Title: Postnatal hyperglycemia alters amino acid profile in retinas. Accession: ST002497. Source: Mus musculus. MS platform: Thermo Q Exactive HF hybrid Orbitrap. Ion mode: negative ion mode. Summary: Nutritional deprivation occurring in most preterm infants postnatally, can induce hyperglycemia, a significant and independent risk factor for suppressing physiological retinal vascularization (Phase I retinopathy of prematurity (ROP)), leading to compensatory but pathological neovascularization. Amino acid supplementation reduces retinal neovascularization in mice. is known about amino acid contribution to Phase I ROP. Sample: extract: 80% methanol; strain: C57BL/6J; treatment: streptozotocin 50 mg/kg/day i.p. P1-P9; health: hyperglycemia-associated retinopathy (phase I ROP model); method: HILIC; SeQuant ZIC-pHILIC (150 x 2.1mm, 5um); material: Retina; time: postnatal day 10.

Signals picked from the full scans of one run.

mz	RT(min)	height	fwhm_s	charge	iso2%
199.1694	11.18	3.7e4	17	-	-
127.0025	11.18	3.6e4	10	-	-
556.1225	11.18	2.9e4	6	-	-
174.9394	11.21	7.0e4	15	-	-
505.1063	11.21	6.7e4	11	-	-
365.1349	11.21	6.1e4	24	-	-
134.0460	11.21	4.1e4	8	-	-
200.0238	11.21	3.6e4	15	-	-
265.0195	11.21	3.3e4	9	-	-
133.8865	11.21	3.2e4	14	-	-
89.0383	11.21	2.3e4	24	-	-
364.0884	11.23	1.2e5	13	-	-
145.0495	11.23	5.5e4	9	-	-
299.0313	11.23	5.1e4	9	-	-
250.0207	11.26	1.4e5	6	-	-
675.0834	11.26	6.1e4	8	-	-
93.0177	11.26	4.8e4	47	-	-
630.1212	11.26	4.6e4	14	-	-
905.0705	11.26	4.4e4	12	-	-
222.8590	11.28	1.1e5	16	-	-
174.9851	11.28	7.8e4	24	-	-
207.9888	11.28	7.5e4	30	-	-
255.0085	11.28	5.8e4	17	-	-
115.4430	11.28	4.4e4	15	-	-
353.0954	11.28	3.6e4	7	-	-
316.0339	11.30	1.4e5	21	-	-
123.9059	11.30	1.1e5	13	-	-
231.0616	11.30	1.1e5	15	-	-
482.1084	11.30	8.2e4	10	-	-
124.0246	11.30	6.8e4	18	-	-
226.2672	11.30	4.5e4	20	-	-
88.3858	11.30	3.5e4	18	-	-
106.9796	11.34	1.5e5	19	-	-
278.9981	11.34	1.3e5	21	-	-
81.9519	11.34	1.2e5	16	-	-
169.9919	11.34	1.2e5	15	-	-
379.0685	11.34	1.0e5	13	-	-
115.0388	11.34	9.8e4	147	-	-
128.0061	11.34	9.0e4	19	-	-
125.9768	11.34	8.9e4	22	-	-
503.0430	11.34	7.8e4	9	-	-
124.3862	11.34	7.8e4	22	-	-
123.6273	11.34	7.5e4	15	-	-
272.9994	11.34	6.2e4	21	-	-
905.0537	11.34	6.0e4	19	-	-
461.7747	11.34	4.7e4	18	-	-
133.8870	11.34	4.6e4	24	-	-
95.9676	11.34	4.4e4	16	-	-
79.9691	11.34	3.9e4	16	-	-
100.5638	11.34	3.7e4	21	-	-
411.9830	11.34	3.3e4	22	-	-
78.2935	11.34	2.8e4	30	-	-
793.0715	11.37	1.0e5	10	-	-
483.0563	11.37	9.2e4	15	-	-
806.1358	11.37	9.1e4	12	1	-
253.0130	11.37	8.1e4	18	-	-
811.5866	11.37	7.9e4	12	-	-
396.0185	11.37	6.5e4	15	-	-
306.1726	11.37	6.3e4	15	-	-
197.9745	11.37	5.9e4	28	-	-
157.1310	11.37	5.2e4	30	-	-
186.9983	11.37	4.6e4	29	-	-
123.6256	11.37	4.4e4	21	-	-
305.9809	11.37	4.3e4	16	-	-
115.4434	11.37	4.3e4	16	-	-
646.0485	11.37	4.2e4	12	-	-
367.9894	11.37	3.4e4	19	-	-
88.3862	11.37	3.2e4	39	-	-
69.8358	11.37	2.9e4	22	-	-
272.0884	11.40	1.1e5	18	-	-
261.0723	11.40	1.1e5	15	-	-
109.0395	11.40	6.7e4	15	-	-
353.5425	11.40	6.6e4	26	-	-
628.5179	11.40	6.2e4	21	-	-
279.3432	11.40	5.8e4	22	-	-
420.0223	11.40	5.6e4	13	-	-
107.9908	11.40	4.9e4	12	-	-
124.0353	11.40	4.8e4	18	-	-
123.9710	11.40	4.8e4	13	-	-
298.0234	11.40	4.7e4	15	-	-
122.9982	11.40	4.1e4	16	-	-
81.0446	11.40	2.7e4	32	-	-
521.0332	11.43	1.1e5	16	-	-
292.0582	11.43	1.1e5	15	-	-
520.1056	11.43	8.7e4	16	-	-
78.2941	11.43	3.9e4	24	-	-
124.3881	11.45	6.2e4	22	-	-
306.1745	11.45	4.5e4	11	-	-
86.0235	11.45	3.3e4	21	-	-
254.0334	11.45	2.5e4	14	-	-
167.0427	11.48	1.3e5	12	-	-
204.0505	11.48	9.3e4	13	-	-
168.9995	11.48	6.4e4	19	-	-
101.0708	11.48	5.7e4	20	-	-
309.0754	11.48	4.9e4	20	-	-
126.0277	11.50	7.4e4	9	-	-
115.0753	11.50	5.6e4	19	-	-
272.0071	11.50	3.4e4	21	-	-
80.9640	11.53	1.3e5	37	-	-
214.0478	11.53	1.3e5	16	-	-
382.1002	11.53	9.8e4	14	-	-
123.9068	11.53	5.4e4	6	-	-
124.0563	11.55	1.0e5	8	-	-
130.0862	11.55	4.9e4	94	-	-
94.9960	11.55	3.1e4	33	-	-
279.3449	11.55	2.8e4	25	-	-
256.2358	11.58	3.1e4	47	-	-
146.0229	11.58	2.9e4	23	-	-
297.9722	11.58	2.2e4	6	-	-
166.0170	11.61	3.8e4	8	-	-
164.0704	11.61	3.3e4	18	-	-
314.0965	11.61	2.0e4	8	-	-
95.0239	11.61	2.0e4	12	-	-
89.0381	11.61	1.9e4	26	-	-
328.1276	11.63	7.8e4	9	-	-
173.0556	11.63	7.0e4	14	-	-
338.0726	11.63	4.3e4	16	-	-
258.0379	11.63	3.3e4	6	-	-
68.9945	11.63	2.4e4	74	-	-
145.9492	11.66	5.7e4	11	-	-
146.1081	11.66	5.1e4	17	-	-
94.9630	11.66	3.0e4	23	-	-
321.0367	11.66	2.0e4	10	-	-
293.0987	11.68	1.2e5	13	-	-
454.1265	11.68	1.0e5	9	-	-
113.0345	11.68	1.0e5	16	-	-
151.0551	11.68	3.7e4	19	-	-
134.0480	11.68	3.6e4	11	-	-
96.9838	11.68	3.1e4	35	-	-
222.8580	11.68	2.9e4	20	-	-
226.2693	11.68	2.4e4	9	-	-
418.1022	11.68	2.1e4	14	-	-
103.0518	11.68	2.1e4	17	-	-
174.0872	11.70	1.3e5	12	-	-
349.0884	11.70	1.3e5	13	-	-
476.1648	11.70	1.2e5	9	1	-
174.1646	11.70	8.4e4	12	-	-
202.0024	11.70	6.4e4	16	-	-
173.9154	11.70	6.4e4	14	-	-
175.0848	11.70	4.6e4	17	-	-
482.1212	11.70	3.3e4	9	-	-
637.1923	11.70	3.2e4	9	-	-
96.9508	11.70	2.6e4	21	-	-
91.0388	11.70	2.3e4	19	-	-
88.3857	11.70	2.2e4	14	-	-
213.0160	11.70	1.6e4	14	-	-
314.1118	11.73	5.0e4	11	-	-
343.0752	11.73	4.9e4	8	-	-
309.0689	11.73	3.9e4	16	-	-
245.0558	11.73	3.8e4	11	-	-
659.2319	11.73	3.4e4	8	-	-
247.0928	11.73	2.9e4	11	-	-
154.0263	11.76	9.6e4	15	-	-
357.1065	11.76	8.8e4	11	-	-
243.9898	11.76	7.0e4	9	-	-
102.0366	11.76	6.0e4	14	-	-
123.9920	11.76	5.2e4	14	-	-
96.9513	11.76	5.2e4	8	-	-
196.0217	11.76	5.0e4	12	-	-
228.0635	11.76	3.8e4	15	-	-
173.9136	11.76	3.6e4	15	-	-
262.9731	11.76	2.7e4	17	-	-
174.6721	11.76	2.2e4	12	-	-
107.0652	11.76	2.1e4	17	-	-
504.1600	11.76	2.0e4	6	-	-
82.0399	11.76	1.8e4	30	-	-
427.1247	11.79	1.3e5	11	-	-
168.0423	11.79	9.0e4	12	-	-
131.0338	11.79	8.5e4	18	-	-
351.0937	11.79	5.5e4	11	-	-
243.0745	11.79	4.5e4	17	-	-
226.0478	11.79	3.1e4	14	-	-
87.0439	11.79	2.8e4	33	-	-
283.1043	11.79	1.8e4	10	-	-
280.0352	11.81	1.0e5	12	-	-
241.0113	11.81	6.8e4	20	-	-
181.0130	11.81	6.1e4	20	-	-
102.0733	11.81	6.1e4	21	-	-
365.1244	11.81	4.5e4	9	-	-
366.0673	11.81	4.0e4	24	-	-
180.9510	11.81	3.0e4	15	-	-
98.9726	11.81	2.5e4	15	-	-
173.4102	11.81	2.3e4	7	-	-
130.0763	11.81	1.9e4	14	-	-
244.1275	11.84	6.1e4	15	-	-
301.0650	11.84	5.2e4	9	-	-
343.1272	11.84	4.7e4	10	-	-
159.0288	11.84	4.3e4	23	-	-
243.9914	11.84	3.8e4	7	-	-
462.1493	11.84	3.4e4	11	-	-
186.9982	11.84	1.6e4	16	-	-
161.0557	11.86	6.6e4	15	-	-
94.9965	11.86	3.1e4	15	-	-
329.0598	11.86	2.8e4	9	-	-
89.0383	11.86	1.7e4	40	-	-
440.1109	11.86	1.7e4	7	-	-
300.0486	11.88	1.5e5	28	1	-
247.0388	11.88	6.3e4	16	-	-
558.0644	11.88	5.1e4	16	-	-
306.0491	11.88	5.0e4	20	-	-
264.1085	11.88	4.7e4	15	-	-
343.0909	11.88	4.5e4	18	-	-
337.0778	11.88	3.5e4	16	-	-
142.0498	11.88	3.3e4	18	-	-
257.0902	11.88	2.3e4	13	-	-
137.1033	11.88	2.2e4	40	-	-
88.0240	11.88	2.2e4	12	-	-
628.5238	11.88	1.6e4	12	-	-
106.0399	11.91	6.5e4	9	-	-
187.9868	11.91	5.6e4	19	-	-
257.0443	11.91	3.8e4	13	-	-
88.0540	11.91	3.1e4	16	-	-
182.0424	11.91	2.9e4	12	-	-
354.0722	11.91	2.4e4	9	-	-
470.1158	11.91	2.0e4	7	-	-
137.0683	11.91	1.7e4	11	-	-
155.0144	11.91	1.6e4	19	-	-
279.0265	11.93	5.0e4	14	-	-
448.1337	11.93	4.7e4	10	-	-
216.0118	11.93	3.7e4	19	-	-
189.0395	11.93	1.7e4	21	-	-
91.0285	11.93	1.7e4	16	-	-
92.0463	11.96	7.0e4	16	-	-
116.0705	11.96	5.8e4	35	-	-
136.0360	11.96	4.4e4	14	-	-
308.0984	11.96	4.0e4	16	-	-
292.0599	11.96	1.9e4	9	-	-
299.0662	11.96	1.8e4	6	-	-
115.0429	11.98	1.3e5	7	-	-
162.0220	11.98	6.6e4	15	-	-
290.0338	11.98	6.2e4	16	-	-
170.9645	11.98	3.2e4	13	-	-
321.1301	11.98	2.6e4	8	-	-
397.1141	11.98	2.5e4	15	-	-
269.0887	11.98	1.8e4	12	-	-
350.1135	11.98	1.8e4	11	-	-
165.0256	11.98	1.8e4	12	-	-
270.0779	11.98	1.8e4	9	-	-
474.1463	11.98	1.8e4	9	-	-
160.0237	11.98	1.7e4	10	-	-
440.1551	11.98	1.6e4	9	-	-
143.0339	11.98	1.6e4	13	-	-
324.0568	12.01	1.3e5	16	1	-
206.0120	12.01	6.3e4	15	-	-
226.1020	12.01	6.0e4	16	-	-
77.0272	12.01	4.4e4	13	-	-
212.5066	12.01	4.1e4	18	-	-
326.0256	12.01	4.0e4	10	-	-
296.0206	12.01	3.9e4	9	-	-
358.1365	12.01	2.3e4	11	-	-
384.0311	12.01	2.1e4	9	-	-
354.0262	12.01	2.1e4	15	-	-
202.0348	12.01	1.9e4	12	-	-
228.9483	12.01	1.6e4	14	-	-
194.0037	12.01	1.6e4	18	-	-
343.0196	12.03	9.2e4	9	-	-
248.9831	12.03	8.8e4	12	-	-
347.0858	12.03	7.4e4	12	-	-
504.0773	12.03	6.9e4	10	-	-
386.0620	12.03	6.7e4	10	-	-
401.0251	12.03	6.1e4	10	-	-
305.9951	12.03	4.9e4	13	-	-
194.0119	12.03	4.9e4	13	-	-
369.0675	12.03	4.8e4	12	-	-
308.0620	12.03	4.6e4	16	-	-
261.0723	12.03	4.6e4	12	-	-
444.0672	12.03	4.6e4	10	-	-
254.0148	12.03	4.4e4	13	-	-
74.0349	12.03	3.9e4	15	-	-
290.9673	12.03	3.1e4	14	-	-
309.0540	12.03	2.8e4	12	-	-
339.0629	12.03	2.4e4	15	-	-
278.0512	12.03	2.2e4	10	-	-
210.0191	12.03	2.1e4	10	-	-
581.0412	12.03	1.9e4	10	-	-
281.2481	12.03	1.9e4	45	-	-
459.0309	12.03	1.8e4	9	-	-
209.0117	12.03	1.7e4	12	-	-
229.0732	12.03	1.7e4	10	-	-
192.9873	12.03	1.7e4	15	-	-
254.0335	12.05	3.6e4	13	-	-
214.1036	12.05	3.1e4	14	-	-
190.0347	12.05	2.1e4	55	-	-
217.0822	12.05	2.0e4	14	-	-
489.1396	12.05	1.9e4	10	-	-
363.0332	12.08	7.3e4	12	-	-
140.0106	12.08	3.3e4	12	-	-
411.0907	12.08	2.6e4	10	-	-
214.1056	12.08	1.6e4	15	-	-
166.0532	12.11	1.5e5	75	-	-
162.0397	12.11	1.4e5	16	-	-
362.0314	12.11	1.3e5	11	-	-
80.9640	12.11	1.1e5	45	-	-
553.0475	12.11	1.1e5	8	-	-
211.0005	12.11	1.1e5	16	-	-
182.0118	12.11	9.9e4	9	-	-
174.0160	12.11	8.8e4	15	-	-
125.8991	12.11	7.6e4	66	-	-
192.0128	12.11	7.6e4	16	-	-
146.0269	12.11	7.5e4	13	-	-
166.0135	12.11	7.1e4	17	-	-
223.0386	12.11	6.8e4	9	-	-
177.0393	12.11	6.5e4	14	-	-
94.9624	12.11	6.4e4	12	-	-
322.9222	12.11	6.4e4	8	-	-
366.0496	12.11	6.4e4	13	-	-
236.0298	12.11	5.5e4	14	-	-
93.0177	12.11	5.4e4	42	-	-
170.9960	12.11	5.3e4	8	-	-
278.0336	12.11	5.2e4	28	-	-
306.9887	12.11	5.0e4	10	-	-
323.0550	12.11	4.9e4	12	-	-
366.0384	12.11	4.9e4	6	-	-
159.9917	12.11	4.6e4	11	-	-
260.0227	12.11	4.3e4	9	-	-
223.0452	12.11	4.3e4	18	-	-
88.9868	12.11	4.0e4	10	-	-
249.9841	12.11	3.7e4	11	-	-
237.1238	12.11	3.7e4	84	-	-
119.0337	12.11	3.5e4	14	-	-
96.9589	12.11	3.5e4	10	-	-
174.9849	12.11	3.4e4	68	-	-
304.0781	12.11	3.3e4	9	-	-
122.0235	12.11	3.3e4	23	-	-
89.0079	12.11	3.0e4	12	-	-
431.1042	12.11	3.0e4	11	-	-
429.1039	12.11	3.0e4	10	-	-
91.0050	12.11	2.9e4	21	-	-
478.0471	12.11	2.9e4	5	-	-
503.9997	12.11	2.8e4	11	-	-
420.0366	12.11	2.8e4	13	-	-
514.0537	12.13	1.3e5	11	-	-
382.0448	12.13	1.1e5	13	-	-
381.0431	12.13	1.0e5	12	-	-
259.0220	12.13	8.5e4	16	-	-
538.0847	12.13	8.1e4	8	-	-
239.0766	12.13	7.8e4	16	-	-
448.0431	12.13	5.6e4	14	-	-
307.1143	12.13	5.5e4	13	-	-
150.9933	12.13	5.1e4	16	-	-
430.1018	12.13	4.2e4	12	-	-
324.0256	12.13	3.7e4	16	-	-
144.0267	12.13	3.4e4	13	-	-
448.0041	12.13	3.2e4	19	-	-
399.1188	12.13	3.0e4	18	-	-
563.1129	12.13	2.9e4	9	-	-
280.0225	12.13	2.8e4	17	-	-
489.1604	12.13	2.3e4	16	-	-
302.9960	12.13	2.2e4	13	-	-
72.0079	12.13	2.0e4	32	-	-
421.0389	12.13	1.9e4	12	-	-
386.0521	12.13	1.8e4	20	-	-
104.0536	12.13	1.7e4	13	-	-
750.0588	12.13	1.7e4	12	-	-
445.0518	12.13	1.7e4	11	-	-
111.0188	12.15	6.0e4	20	-	-
385.0502	12.15	3.3e4	13	-	-
68.0493	12.15	2.3e4	14	-	-
112.0604	12.15	1.6e4	21	-	-
363.9830	12.15	1.6e4	17	-	-
597.0742	12.19	4.9e4	13	1	-
250.0927	12.19	3.0e4	15	-	-
243.0981	12.19	2.7e4	13	-	-
429.0578	12.21	7.2e4	16	1	-
598.1408	12.21	4.3e4	11	1	-
192.0171	12.21	3.7e4	12	-	-
518.0610	12.21	3.1e4	11	-	-
531.0506	12.21	2.8e4	14	-	-
499.0607	12.21	2.4e4	11	-	-
247.0484	12.21	2.1e4	15	-	-
260.0580	12.21	2.0e4	10	-	-
135.0440	12.21	1.7e4	22	-	-
222.8631	12.21	1.7e4	5	-	-
515.0557	12.23	1.2e5	14	1	-
345.0102	12.23	7.0e4	15	-	-
533.0663	12.23	6.9e4	15	1	-
400.0553	12.23	1.9e4	18	-	-
485.1403	12.23	1.7e4	8	-	-
549.1007	12.23	1.6e4	12	-	-
296.0861	12.25	4.1e4	15	-	-
471.0656	12.25	4.1e4	11	-	-
185.0559	12.25	3.1e4	14	-	-
191.9963	12.25	3.0e4	20	-	-
498.1244	12.25	2.0e4	10	-	-
628.0565	12.27	6.7e4	17	1	-
232.0099	12.27	5.4e4	12	-	-
338.0549	12.27	2.4e4	12	-	-
493.0265	12.27	2.1e4	10	-	-
103.0389	12.29	9.2e4	20	-	-
250.0067	12.29	2.1e4	12	-	-
148.0426	12.29	2.0e4	26	-	-
322.0441	12.29	1.8e4	13	-	-
251.0032	12.32	7.2e4	13	-	-
328.9806	12.32	2.7e4	12	-	-
317.0275	12.32	1.9e4	10	-	-
169.0109	12.32	1.7e4	12	-	-
116.9951	12.34	6.6e4	13	-	-
196.0694	12.34	3.5e4	16	-	-
379.0282	12.34	2.1e4	10	-	-
168.9897	12.36	1.3e5	13	-	-
